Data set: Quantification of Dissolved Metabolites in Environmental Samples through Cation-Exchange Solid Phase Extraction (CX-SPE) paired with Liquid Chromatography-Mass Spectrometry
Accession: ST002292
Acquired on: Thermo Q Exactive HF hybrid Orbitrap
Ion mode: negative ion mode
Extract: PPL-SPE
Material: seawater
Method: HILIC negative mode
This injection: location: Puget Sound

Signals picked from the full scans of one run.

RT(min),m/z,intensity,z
9.20,312.909,3.5e5,1
9.21,208.934,4.4e6,-
9.21,92.927,2.0e6,-
9.21,210.931,1.8e6,-
9.26,121.051,1.4e6,-
9.26,80.916,9.3e5,-
9.26,78.918,7.0e5,-
9.26,122.035,6.7e5,-
9.26,66.009,6.0e5,-
9.26,107.043,3.6e5,-
9.29,286.912,9.1e5,-
9.29,288.909,4.0e5,-
9.39,61.987,3.1e6,-
9.39,80.916,5.1e5,-
9.39,78.918,4.6e5,-
9.64,206.046,3.8e5,-
9.87,173.081,3.6e5,1
9.90,128.031,1.6e6,-
10.07,132.056,1.0e6,-
10.23,61.987,2.1e6,-
10.35,85.028,4.0e5,-
10.36,129.018,1.4e6,1
10.46,61.987,2.0e6,-
10.47,61.001,4.0e5,-
10.58,195.051,4.1e5,1
10.65,155.009,4.6e5,-
10.71,61.987,2.0e6,-
10.79,115.003,4.4e5,-
10.95,135.944,7.4e5,1
11.03,76.969,4.2e6,-
11.03,96.976,1.0e6,-
11.10,232.925,9.4e5,-
11.11,61.987,2.0e6,-
11.13,174.954,3.5e5,-
11.14,94.979,2.7e7,-
11.14,172.957,5.1e6,-
11.14,154.947,2.2e6,-
11.14,95.979,1.5e6,-
11.14,173.957,5.3e5,-
11.29,61.987,2.8e6,-
11.29,66.009,3.8e5,-
11.29,122.035,3.8e5,-
11.29,80.916,3.6e5,-
11.32,165.019,1.7e6,1
11.32,351.041,1.1e6,1
11.32,121.028,5.8e5,-
11.39,82.040,5.9e5,-
11.76,161.045,4.3e5,-
11.83,100.984,4.9e5,-
11.91,61.001,3.8e5,-
11.97,61.987,2.1e6,-
12.27,61.987,2.0e6,-
12.57,147.029,4.7e5,1
12.67,121.043,6.4e6,1
12.67,353.150,4.1e6,1
12.67,117.018,9.3e5,-
12.67,389.126,5.0e5,-
12.67,77.053,5.0e5,-
12.69,352.146,4.7e5,-
12.70,171.015,6.6e5,1
12.72,109.040,1.5e6,-
12.72,91.029,1.0e6,-
12.72,65.013,6.4e5,-
12.72,92.024,5.5e5,-
12.80,61.987,1.7e6,-
12.80,122.035,3.9e5,-
12.85,96.976,5.5e5,-
12.99,96.976,5.7e5,-
13.06,61.987,1.6e6,-
13.08,132.056,1.2e6,-
13.17,61.987,1.5e6,-
13.30,61.987,1.5e6,-
13.48,133.013,1.5e6,1
13.48,96.976,4.9e5,-
13.48,228.932,4.2e5,-
13.50,80.964,6.1e5,-
13.50,100.984,4.7e5,-
13.58,61.987,1.7e6,-
13.58,96.976,4.6e5,-
13.68,91.029,9.5e5,-
13.78,96.976,4.4e5,-
13.89,100.984,4.4e5,-
13.91,96.976,4.7e5,-
13.99,61.987,1.5e6,-
14.05,82.040,5.5e5,1
14.05,122.035,4.5e5,-
14.07,96.976,4.4e5,-
14.08,61.987,1.5e6,-
14.10,162.959,3.8e5,-
14.31,96.976,4.3e5,-
14.36,61.987,1.5e6,-
14.39,96.976,4.2e5,-
14.44,61.987,1.4e6,-
14.62,61.987,1.4e6,-
14.70,88.987,2.6e6,1
14.72,252.915,7.7e5,-
14.74,91.029,1.0e6,-
14.74,65.013,1.0e6,-
14.74,80.964,6.5e5,-
14.74,81.045,4.2e5,-
14.77,61.017,4.3e5,-
14.78,62.996,4.9e6,1
14.78,61.987,1.4e6,-
14.78,61.001,6.1e5,-
14.78,195.926,5.0e5,-
14.80,96.959,1.9e8,1
14.80,61.995,6.3e6,-
14.80,216.909,2.2e6,-
14.80,97.958,1.4e6,-
14.80,79.956,9.4e5,-
14.80,82.029,5.1e5,-
14.80,105.045,4.9e5,-
14.80,107.043,3.6e5,-
14.82,194.927,3.1e7,1
14.82,118.941,4.1e6,-
14.82,92.024,6.8e5,-
14.82,66.009,5.6e5,-
14.82,82.040,4.9e5,-
14.82,118.040,4.7e5,-
14.82,122.035,4.5e5,-
14.82,90.009,3.6e5,-
14.85,96.976,6.9e5,-
14.88,61.001,3.7e5,-
14.90,174.937,1.7e6,-
14.91,252.915,9.9e5,-
14.97,61.987,1.5e6,-
14.98,61.017,3.5e5,-
15.17,154.947,5.3e5,-
15.27,122.035,3.7e5,-
15.30,135.944,5.1e5,-
15.32,172.957,1.2e6,-
15.55,61.987,1.4e6,-
15.58,118.941,4.1e5,-
15.66,96.976,3.7e5,-
15.71,81.045,4.8e5,-
15.76,122.035,4.8e5,-
15.77,105.045,5.2e5,-
15.81,61.987,1.2e6,-
15.84,100.984,4.6e5,-
15.87,61.987,1.4e6,-
15.94,61.987,1.3e6,-
16.05,96.976,3.5e5,-
16.12,122.035,4.0e5,-
16.13,116.927,2.6e6,-
16.13,194.905,1.6e6,-
16.13,61.987,1.2e6,-
16.36,61.987,1.3e6,-
16.44,61.987,1.2e6,-
16.57,61.001,3.5e5,-
16.69,122.035,5.1e5,-
16.69,82.029,4.5e5,-
16.75,61.987,1.1e6,-
17.07,61.987,1.2e6,-
17.12,80.964,5.6e5,-
17.13,122.035,5.8e5,-
17.15,105.045,6.8e5,-
17.15,96.976,3.5e5,-
17.20,124.051,3.5e5,-
17.21,61.987,1.4e6,-
17.31,82.040,5.5e5,-
17.44,61.987,1.2e6,-
17.85,80.964,4.7e5,-
17.87,105.045,5.0e5,-
17.92,81.045,5.0e5,-
18.05,120.056,7.2e5,-
18.05,122.035,6.6e5,-
18.05,124.051,3.5e5,-
18.06,82.029,6.5e5,-
18.33,122.035,5.0e5,-
18.46,61.987,1.4e6,-
18.46,80.964,6.3e5,-
18.46,100.984,5.3e5,-
18.46,61.001,4.1e5,-
18.47,122.035,7.7e5,-
18.47,105.045,7.2e5,-
18.47,121.051,7.0e5,-
18.47,157.015,6.1e5,1
18.47,95.024,5.0e5,-
18.47,107.024,4.9e5,-
18.49,82.029,6.9e5,-
18.49,81.045,5.8e5,-
18.59,100.984,4.8e5,-
18.65,81.045,5.6e5,-
18.65,108.019,3.8e5,-
18.91,61.987,1.2e6,-
19.03,82.029,6.3e5,-
19.13,120.056,8.1e5,-
19.13,121.051,7.6e5,-
19.14,105.045,7.5e5,-
19.14,107.024,4.9e5,1
19.16,61.987,1.3e6,-
19.21,107.024,4.2e5,-
19.24,100.984,5.1e5,-
19.27,61.001,4.0e5,-
19.29,61.987,1.2e6,-
19.29,90.009,5.7e5,-
19.39,81.045,7.2e5,1
19.57,61.987,1.3e6,-
19.57,162.959,4.5e5,-
19.99,100.984,5.1e5,-
20.09,61.987,1.2e6,-
20.11,120.056,8.4e5,-
20.11,105.045,7.5e5,-
20.11,118.040,6.4e5,-
20.12,107.024,5.7e5,1
20.12,124.051,4.7e5,-
20.27,95.979,4.5e5,-
20.29,134.035,8.4e5,-
20.29,82.029,6.9e5,-
20.29,81.045,6.3e5,-
20.29,86.024,5.2e5,-
20.37,61.987,1.3e6,-
20.40,135.944,3.5e5,-
20.45,95.979,4.5e5,-
20.51,61.987,1.2e6,-
20.60,61.987,1.1e6,-
20.66,61.987,1.0e6,-
20.66,105.045,6.8e5,-
20.68,120.056,8.1e5,-
20.68,118.040,6.8e5,-
20.69,95.979,4.6e5,-
20.74,124.051,4.5e5,-
20.86,61.987,1.2e6,-
20.86,134.035,7.6e5,-
20.86,105.045,7.2e5,-
21.04,124.051,4.3e5,-
21.07,94.992,7.4e5,-
21.08,61.987,1.2e6,-
21.23,95.979,5.1e5,-
21.30,61.987,1.3e6,-
21.30,105.045,1.0e6,-
21.30,86.024,6.7e5,-
21.31,106.040,1.0e7,1
21.31,107.035,3.9e6,1
21.31,109.040,3.7e6,1
21.31,91.029,2.1e6,1
21.31,132.056,2.0e6,1
21.31,145.051,1.6e6,1
21.31,92.024,1.3e6,1
21.31,148.051,1.3e6,1
21.31,122.035,1.2e6,1
21.31,131.035,1.1e6,-
21.31,120.056,1.0e6,-
21.31,121.051,9.1e5,-
21.31,107.024,8.1e5,-
21.31,130.040,7.7e5,1
21.31,118.040,7.4e5,-
21.31,175.062,6.8e5,1
21.31,157.051,6.3e5,1
21.31,171.067,6.1e5,-
21.31,100.984,5.7e5,-
21.31,108.019,5.6e5,-
21.31,121.040,5.5e5,-
21.31,162.067,5.0e5,1
21.31,125.035,4.9e5,-
21.31,147.067,4.6e5,-
21.31,186.078,4.1e5,1
21.31,111.019,3.9e5,-
21.31,119.024,3.7e5,-
21.31,177.078,3.7e5,-
21.33,83.024,3.5e6,1
21.33,68.013,1.5e6,-
21.33,136.051,1.2e6,-
21.33,163.062,9.4e5,1
21.33,82.029,8.9e5,-
21.33,81.045,7.7e5,-
21.33,110.035,7.1e5,-
21.33,95.024,7.0e5,-
21.33,150.066,6.7e5,1
21.33,159.067,5.9e5,1
21.33,124.051,5.8e5,-
21.33,133.051,5.8e5,1
21.33,123.055,5.4e5,1
21.33,228.932,4.3e5,-
21.33,97.040,4.1e5,-
21.33,189.078,4.1e5,1
21.33,137.035,3.8e5,-
21.33,138.066,3.8e5,-
21.34,134.035,1.0e6,1
21.34,66.009,8.6e5,-
21.34,82.040,7.8e5,-
21.34,98.024,5.3e5,-
21.34,149.046,3.8e5,-
21.34,75.008,3.8e5,-
21.34,111.055,3.8e5,-
21.34,160.051,3.5e5,-
21.36,105.045,7.3e5,-
21.36,80.964,6.5e5,-
21.39,156.012,9.5e6,-
21.39,61.987,1.2e6,-
21.39,158.007,4.1e5,-
21.42,108.019,5.1e5,-
21.46,61.001,4.0e5,-
21.47,226.054,5.4e5,-
21.49,61.987,1.2e6,-
